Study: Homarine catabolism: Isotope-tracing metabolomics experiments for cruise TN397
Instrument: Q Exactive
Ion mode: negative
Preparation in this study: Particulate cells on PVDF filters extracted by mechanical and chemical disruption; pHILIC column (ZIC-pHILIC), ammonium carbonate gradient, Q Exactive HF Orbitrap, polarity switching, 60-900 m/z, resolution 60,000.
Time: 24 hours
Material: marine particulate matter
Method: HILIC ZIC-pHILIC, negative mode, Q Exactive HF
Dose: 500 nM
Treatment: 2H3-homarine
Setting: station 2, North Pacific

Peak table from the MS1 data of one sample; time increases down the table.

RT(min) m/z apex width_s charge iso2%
14.73 88.0029 3.4e5 19 - -
14.73 98.0235 2.9e5 52 - -
14.76 124.9540 2.4e5 7 - -
14.76 95.9790 2.2e5 90 - -
14.78 218.8936 3.3e5 6 - -
14.78 92.0494 2.0e5 34 - -
14.81 101.0596 4.0e5 50 - -
14.81 138.9367 3.3e5 17 - -
14.82 143.1068 2.4e5 10 - -
14.82 76.9688 2.0e5 95 - -
14.84 93.0334 4.1e5 73 - -
14.85 72.0079 1.7e5 8 - -
14.85 108.0385 1.2e5 14 - -
14.87 95.0239 4.9e5 101 - -
14.87 124.0505 4.5e5 182 - -
14.87 111.0553 4.4e5 58 - -
14.87 150.0664 3.6e5 98 - -
14.87 69.0082 3.1e5 6 - -
14.87 125.0346 2.9e5 17 - -
14.87 121.0397 2.5e5 33 - -
14.87 61.0271 1.9e5 11 - -
14.87 104.0243 1.6e5 7 - -
14.87 154.9647 1.6e5 9 - -
14.87 249.9701 1.5e5 13 - -
14.87 254.8941 1.2e5 10 - -
14.89 128.0343 2.6e5 13 - -
14.89 120.0192 1.3e5 22 - -
14.90 118.9409 4.0e5 16 - -
14.90 91.0209 3.6e5 111 - -
14.92 76.0028 2.2e5 12 - -
14.92 123.0189 1.2e5 10 - -
14.93 61.0367 1.0e5 8 - -
14.93 158.0463 9.8e4 8 - -
14.93 165.0775 9.8e4 9 - -
14.95 85.0283 1.2e5 14 - -
14.95 61.0040 8.6e4 12 - -
14.96 129.0911 1.4e5 22 - -
14.96 214.0805 1.3e5 7 - -
14.96 93.0447 5.3e4 35 - -
14.98 171.1383 4.8e4 5 - -
15.01 133.0132 6.9e4 10 - -
15.01 228.0697 5.1e4 4 - -
15.01 165.0404 4.6e4 23 - -
15.02 184.9755 2.6e5 7 - -
15.02 210.0591 1.3e5 26 - -
15.02 215.0739 1.1e5 36 - -
15.02 283.2645 8.4e4 24 - -
15.04 87.0188 1.1e5 16 - -
15.06 191.0191 2.6e5 8 - -
15.06 176.9320 7.7e4 9 - -
15.06 111.0076 5.3e4 11 - -
15.09 177.0775 1.9e5 32 - -
15.09 146.0350 1.4e5 20 - -
15.09 202.0730 1.4e5 31 - -
15.09 115.0291 7.7e4 6 - -
15.09 196.0624 7.2e4 17 - -
15.09 159.0301 6.7e4 7 - -
15.09 200.0937 6.4e4 28 - -
15.09 149.0541 5.7e4 8 - -
15.09 143.0354 5.5e4 15 - -
15.09 141.0659 4.7e4 7 - -
15.10 80.0241 5.3e4 9 - -
15.10 207.0880 4.7e4 9 - -
15.10 110.0368 4.4e4 8 - -
15.10 127.0139 4.3e4 15 - -
15.12 116.9274 1.5e5 16 - -
15.12 122.0237 4.4e4 9 - -
15.16 94.0035 1.1e5 11 - -
15.16 204.0886 5.5e4 46 - -
15.18 213.0882 5.7e4 8 - -
15.18 148.0620 5.0e4 19 - -
15.18 108.0443 4.6e4 30 - -
15.20 105.0447 5.4e5 41 - -
15.20 187.0619 1.4e5 56 - -
15.20 117.0198 1.0e5 9 - -
15.20 133.0590 9.4e4 56 - -
15.20 119.0604 9.1e4 20 - -
15.20 142.0401 6.8e4 54 - -
15.20 159.0303 6.2e4 10 - -
15.20 135.0190 5.2e4 40 - -
15.20 172.0702 4.9e4 7 - -
15.20 200.0573 4.4e4 9 - -
15.21 154.0613 5.4e4 19 - -
15.24 128.9669 1.6e5 17 - -
15.24 158.0715 5.7e4 23 - -
15.26 122.0713 5.0e4 36 - -
15.26 172.0509 4.3e4 13 - -
15.29 171.1383 4.7e4 17 - -
15.29 156.0406 4.4e4 9 - -
15.37 205.1594 5.3e4 8 - -
15.42 61.0274 7.2e4 8 - -
15.42 115.0502 4.7e4 39 - -
15.45 141.0659 4.4e4 8 - -
15.47 82.0399 5.2e5 11 - -
15.47 210.9078 6.2e4 26 - -
15.47 121.0590 5.1e4 40 - -
15.47 173.0085 4.5e4 8 - -
15.48 61.0269 7.8e4 24 - -
15.48 225.0891 6.2e4 55 - -
15.48 180.0772 4.8e4 33 - -
15.50 122.0349 5.1e5 18 - -
15.50 137.0459 1.0e5 23 - -
15.50 228.0887 5.5e4 38 - -
15.50 96.0444 5.2e4 40 - -
15.50 141.0296 4.6e4 24 - -
15.50 119.0352 4.5e4 12 - -
15.50 239.1053 4.4e4 8 - -
15.50 170.0465 4.2e4 8 - -
15.53 117.0198 8.5e4 6 - -
15.53 61.0366 6.9e4 28 - -
15.53 155.0354 6.1e4 20 - -
15.53 126.0299 5.2e4 20 - -
15.55 194.9301 8.3e4 28 - -
15.55 228.0696 5.5e4 59 - -
15.55 177.0411 5.1e4 26 - -
15.55 125.0710 4.8e4 6 - -
15.55 199.0621 4.4e4 8 - -
15.56 169.0512 5.2e4 25 - -
15.58 166.0535 1.5e5 199 - -
15.58 116.0788 4.5e4 14 - -
15.59 205.0727 4.9e4 46 - -
15.59 215.0095 4.8e4 9 - -
15.64 87.0440 3.4e5 372 - -
15.64 135.9441 1.5e5 47 - -
15.64 175.0241 1.4e5 10 - -
15.64 141.0295 4.9e4 10 - -
15.64 171.1383 4.7e4 18 - -
15.66 122.0349 4.4e5 13 - -
15.66 76.9868 3.6e5 5 - -
15.66 98.0236 2.9e5 75 - -
15.66 96.0192 6.0e4 11 - -
15.66 237.1242 4.5e4 24 - -
15.67 107.0368 7.1e4 33 - -
15.67 92.9588 6.0e4 78 - -
15.67 84.0443 5.9e4 27 - -
15.67 159.0302 5.6e4 25 - -
15.67 205.1593 5.1e4 83 - -
15.67 172.9572 4.4e4 13 - -
15.71 97.0032 5.3e4 25 - -
15.71 200.0573 4.6e4 15 - -
15.71 141.0659 4.4e4 7 - -
15.71 167.0567 4.3e4 25 - -
15.72 238.8700 9.7e4 15 - -
15.72 242.8728 7.0e4 14 - -
15.72 236.8702 5.8e4 24 - -
15.72 386.0337 5.0e4 9 - -
15.74 240.8707 1.6e5 12 - -
15.74 239.8712 5.9e4 14 - -
15.74 160.8920 4.8e4 9 - -
15.75 234.8720 7.3e4 17 - -
15.75 176.0571 4.8e4 62 - -
15.75 156.8940 4.8e4 8 - -
15.77 61.0270 8.6e4 16 - -
15.77 237.8710 8.3e4 14 - -
15.78 135.9441 1.6e5 51 - -
15.78 61.9981 1.0e5 6 - -
15.78 159.8931 5.2e4 8 - -
15.78 135.0190 4.7e4 16 - -
15.78 61.0097 4.6e4 12 - -
15.80 162.8926 6.0e4 15 - -
15.85 61.0173 5.4e5 9 - -
15.85 210.9079 5.2e4 8 - -
15.85 168.0407 4.7e4 12 - -
15.85 164.0650 4.3e4 13 - -
15.86 114.9332 4.7e4 33 - -
15.88 147.0555 4.7e4 22 - -
15.89 105.0447 5.2e5 50 - -
15.89 165.0404 4.3e4 35 - -
15.91 94.0035 1.2e5 17 - -
15.91 135.0302 1.0e5 30 - -
15.91 141.0296 5.1e4 6 - -
15.91 80.0242 4.5e4 15 - -
15.91 119.0352 4.5e4 19 - -
15.92 83.9930 4.5e4 20 - -
15.94 172.0508 4.7e4 15 - -
15.96 122.0348 3.9e5 5 - -
15.96 137.0539 4.7e4 39 - -
15.96 169.0512 4.6e4 15 - -
15.99 93.0082 2.1e5 6 - -
15.99 108.0443 4.6e4 19 - -
16.03 122.0349 4.3e5 18 1 -
16.03 200.0937 7.4e4 43 - -
16.03 141.0659 5.9e4 15 - -
16.03 93.0002 4.9e4 67 - -
16.05 143.0354 6.7e4 39 - -
16.08 61.0270 7.9e4 13 - -
16.13 176.0458 4.9e4 19 - -
16.13 180.0772 4.7e4 25 - -
16.13 213.0877 4.4e4 14 - -
16.14 82.0399 5.0e5 30 - -
16.14 76.9902 3.2e5 80 - -
16.17 215.0094 4.5e4 17 - -
16.17 123.0301 4.4e4 38 - -
16.19 228.0696 5.3e4 24 - -
16.19 80.0106 5.2e4 7 - -
16.20 179.0568 7.3e4 63 - -
16.20 93.0447 6.1e4 30 - -
16.23 119.0352 4.7e4 7 - -
16.25 158.0351 5.3e4 7 - -
16.25 200.0573 4.5e4 32 - -
